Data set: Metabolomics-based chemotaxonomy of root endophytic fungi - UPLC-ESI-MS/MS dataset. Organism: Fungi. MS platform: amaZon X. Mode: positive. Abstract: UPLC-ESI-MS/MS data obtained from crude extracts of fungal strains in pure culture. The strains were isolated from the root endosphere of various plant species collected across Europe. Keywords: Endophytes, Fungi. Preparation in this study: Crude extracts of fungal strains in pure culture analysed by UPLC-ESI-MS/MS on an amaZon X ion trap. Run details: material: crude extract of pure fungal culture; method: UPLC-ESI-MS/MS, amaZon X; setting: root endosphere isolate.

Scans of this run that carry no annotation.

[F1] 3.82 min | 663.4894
616.9019;43, 608.3154;417, 607.2968;1000, 552.2447;274, 551.2738;651, 496.0920;40,
495.2552;121

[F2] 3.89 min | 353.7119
336.0416;50, 335.1074;93, 334.1230;62, 327.0207;49, 325.9655;52, 322.9546;86,
321.0099;217, 313.7133;66, 305.9583;53, 294.0359;49, 287.0333;267, 285.9826;62,
285.0279;923, 248.0295;64, 216.9348;176, 216.0473;181, 214.9625;1000, 165.0349;622

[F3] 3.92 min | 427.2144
410.1519;485, 409.1499;459, 408.0199;466, 400.1331;248, 379.9034;244, 371.2753;250,
334.0844;292, 318.9303;257, 311.1350;379, 310.9663;243, 310.0675;320, 300.0770;301,
292.0803;285, 279.2211;334, 271.0315;316, 265.1227;242, 235.9993;1000, 227.1695;334

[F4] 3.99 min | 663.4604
643.9360;62, 608.3129;474, 607.3226;1000, 552.2626;291, 551.2418;549, 496.2256;49,
495.2036;87

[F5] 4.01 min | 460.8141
445.1008;104, 444.0732;126, 443.1420;311, 442.1743;102, 441.1487;99, 440.9641;97,
430.1678;237, 429.1440;1000, 419.9336;110, 415.1982;374, 413.0937;148, 411.1468;193,
401.1377;83, 371.2017;294, 364.1336;105, 221.0209;82, 177.0018;424, 133.1033;339

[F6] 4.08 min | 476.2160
460.2265;257, 459.2071;1000, 458.1444;42, 457.8164;46, 457.2229;107, 456.9023;57,
438.2034;47, 229.1077;75

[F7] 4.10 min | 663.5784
647.0363;43, 646.0801;102, 644.1492;60, 617.0102;62, 608.3068;387, 607.2974;1000,
553.1647;49, 552.2457;208, 551.2561;679, 496.2311;50, 495.2114;90

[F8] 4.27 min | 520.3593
509.4982;73, 504.1296;370, 503.1976;1000, 501.9796;136, 501.0814;96, 486.1623;66,
485.0815;51, 483.1121;58, 479.0288;50, 476.8558;51, 474.8897;88, 474.0819;50,
473.2906;103, 472.7265;55, 457.0173;64, 358.1162;48, 308.9784;51, 171.0046;51

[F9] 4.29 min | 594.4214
585.3059;233, 578.1040;643, 577.1613;1000, 576.8713;371, 576.0940;603, 575.0487;337,
566.0276;211, 549.8376;222, 548.8602;269, 546.9683;214, 531.0771;293, 530.0433;205,
521.0096;235, 500.9290;260, 434.8424;484, 388.1257;261, 301.1376;216, 264.0928;261

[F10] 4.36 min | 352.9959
337.9856;62, 335.0409;96, 334.0696;126, 333.0886;522, 320.9728;189, 315.0694;68,
306.9878;57, 306.0166;52, 297.0782;50, 287.1110;126, 286.0732;150, 285.0150;925,
261.1459;95, 258.9792;52, 256.1286;85, 255.1020;55, 214.9682;1000, 165.0785;523

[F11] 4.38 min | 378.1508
359.0648;198, 358.1795;57, 351.1172;74, 350.9028;65, 350.0721;842, 349.0659;82,
335.1204;492, 334.0548;1000, 332.0527;153, 322.9337;62, 322.0781;273, 307.1017;63,
291.1919;57, 278.0806;77, 251.1530;109, 234.8549;55, 217.9635;67, 216.0070;82

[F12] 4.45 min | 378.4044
362.1281;272, 359.0762;191, 355.2564;204, 351.0674;211, 350.0432;1000, 349.0002;149,
345.0909;209, 333.9919;154, 332.9376;206, 331.8459;180, 322.1573;220, 321.9773;685,
317.1410;226, 315.0704;480, 293.2386;156, 285.0382;197, 264.9601;371, 255.1497;187

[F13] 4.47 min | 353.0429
337.0595;87, 336.0995;106, 335.1489;317, 334.7998;59, 334.0737;391, 333.1435;222,
320.9965;255, 319.3154;58, 317.2305;49, 316.0811;65, 310.3071;46, 307.1672;69,
286.0204;196, 285.0223;796, 279.0954;53, 214.9965;1000, 166.0371;120, 165.0580;544

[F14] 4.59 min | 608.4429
593.2240;175, 591.9796;169, 591.1753;1000, 590.1102;168, 589.8776;221, 589.0497;191,
584.8544;166, 577.1188;159, 573.9790;137, 564.0351;207, 562.9000;206, 562.0165;140,
560.8767;127, 546.8562;135, 373.1600;274, 354.0117;137, 329.0967;147, 305.0221;222

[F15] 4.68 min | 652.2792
649.4391;208, 636.1812;306, 635.2257;1000, 634.4755;293, 634.0298;190, 633.7975;403,
632.9557;259, 619.1099;279, 618.3801;217, 617.1973;219, 594.3002;193, 592.9340;219,
589.0431;265, 459.0147;309, 356.1069;274, 355.1179;542, 319.0899;330, 303.1542;286

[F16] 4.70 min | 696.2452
680.2381;245, 679.2654;1000, 677.9741;69, 676.9818;246, 676.0142;58, 672.7419;69,
650.8805;97, 649.8158;64, 634.4048;77, 633.1886;69, 603.0245;75, 591.1903;79,
588.9907;65, 459.1286;78, 413.1954;62, 398.1172;57, 311.1787;59, 304.1387;101

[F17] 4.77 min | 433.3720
416.1613;40, 415.1295;225, 397.1422;90, 252.0632;74, 251.0820;500, 224.1220;131,
223.1103;1000, 196.1705;48, 195.1393;362

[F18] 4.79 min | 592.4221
576.2206;189, 575.8763;114, 575.1832;1000, 573.9818;157, 573.0793;142, 570.3599;75,
557.0914;88, 548.1575;114, 547.1886;512, 545.9689;115, 503.1404;73, 501.1677;115,
459.2439;97, 425.1415;71, 353.1531;90, 329.0516;114, 221.0309;72, 205.0191;115

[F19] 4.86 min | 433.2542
417.1777;160, 416.1581;227, 415.1581;649, 414.1018;162, 397.1046;211, 381.2744;60,
299.0211;160, 269.0875;62, 251.0856;456, 247.8737;135, 224.0910;161, 223.0966;1000,
213.1346;67, 207.9336;63, 202.8488;134, 195.1778;458, 184.9392;63, 171.9498;62

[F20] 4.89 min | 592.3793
582.8315;285, 576.1759;802, 575.7975;247, 575.0865;1000, 574.0369;444, 573.1373;213,
572.9368;389, 555.9495;260, 547.3038;328, 547.0304;244, 544.9133;221, 492.2143;275,
491.8422;184, 489.8593;330, 355.1058;223, 315.0652;479, 313.0825;324, 301.1294;382

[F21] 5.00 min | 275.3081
258.0450;88, 257.0904;828, 248.0977;110, 247.2369;223, 233.0894;120, 231.1635;146,
229.0749;415, 214.0296;109, 213.1313;401, 201.0790;416, 189.0635;109, 187.1805;112,
177.0661;530, 173.1329;89, 161.0110;201, 159.1256;132, 147.0649;1000, 119.1242;83

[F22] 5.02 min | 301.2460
284.1264;300, 283.0970;1000, 282.0139;126, 265.0951;88, 260.0422;80, 259.1143;465,
258.0026;124, 256.9567;49, 255.1266;125, 253.0532;61, 243.0884;106, 242.8345;52,
241.0704;179, 240.1357;132, 230.9802;88, 217.1370;213, 199.1436;156, 105.1245;67

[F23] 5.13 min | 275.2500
258.0498;169, 257.1107;1000, 256.0182;256, 247.1654;102, 246.9904;165, 246.0988;98,
239.0193;515, 233.1687;178, 231.1283;444, 229.1721;96, 227.9941;87, 216.0497;176,
213.1226;872, 212.0664;161, 210.1105;91, 201.0512;155, 177.0697;274, 165.0529;198

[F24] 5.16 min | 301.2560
295.8522;107, 284.0433;265, 283.0867;1000, 273.1232;115, 265.0986;122, 260.0354;179,
259.0946;954, 258.1711;171, 257.0113;178, 255.0447;132, 241.0496;434, 240.1892;175,
224.0218;102, 223.1133;119, 217.0014;124, 215.1204;157, 197.0776;104, 167.9592;109

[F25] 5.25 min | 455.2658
439.0827;54, 438.1165;52, 437.1139;175, 357.1070;45, 356.0843;225, 355.0951;1000,
337.0806;50

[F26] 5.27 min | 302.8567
285.0646;450, 284.0595;110, 283.1021;355, 265.0245;47, 260.0781;47, 259.1027;316,
258.0245;55, 257.0819;1000, 243.1038;81, 242.1087;61, 241.0503;146, 215.0946;49,
199.0980;62

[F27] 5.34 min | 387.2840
370.0745;135, 369.1056;1000, 351.1023;212, 345.1004;205, 333.0670;51, 329.0927;155,
328.1431;66, 327.1365;238, 311.0642;42, 309.0920;167, 301.0897;46, 299.0893;48,
291.1720;48, 287.1404;134, 286.1862;49, 285.1015;109, 269.1089;97, 267.1462;60

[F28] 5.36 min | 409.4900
393.1291;196, 392.1077;296, 391.1169;933, 390.1566;280, 364.0849;157, 363.0533;131,
352.9631;102, 352.0993;149, 351.1023;341, 337.1307;213, 336.0306;215, 331.1348;115,
312.1073;111, 309.0485;1000, 283.1813;206, 203.1488;99, 190.0894;193, 162.1344;165

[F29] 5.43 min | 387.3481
371.1219;63, 370.1292;170, 369.0824;1000, 368.1331;162, 352.1321;42, 351.0960;199,
345.0956;60, 341.0985;65, 329.0828;84, 328.1054;42, 327.1628;203, 311.0817;40,
309.1122;155, 287.0813;158, 285.0998;81, 269.0932;56, 257.1317;45, 249.0523;46

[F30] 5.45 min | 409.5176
394.1122;88, 393.0923;86, 392.1003;141, 391.0852;565, 390.0389;52, 373.1004;62,
367.1194;55, 365.0957;112, 363.0957;68, 351.1130;145, 349.0668;74, 337.0921;141,
323.0613;127, 310.1041;231, 309.0534;1000, 308.1384;55, 283.1467;70, 253.0349;54
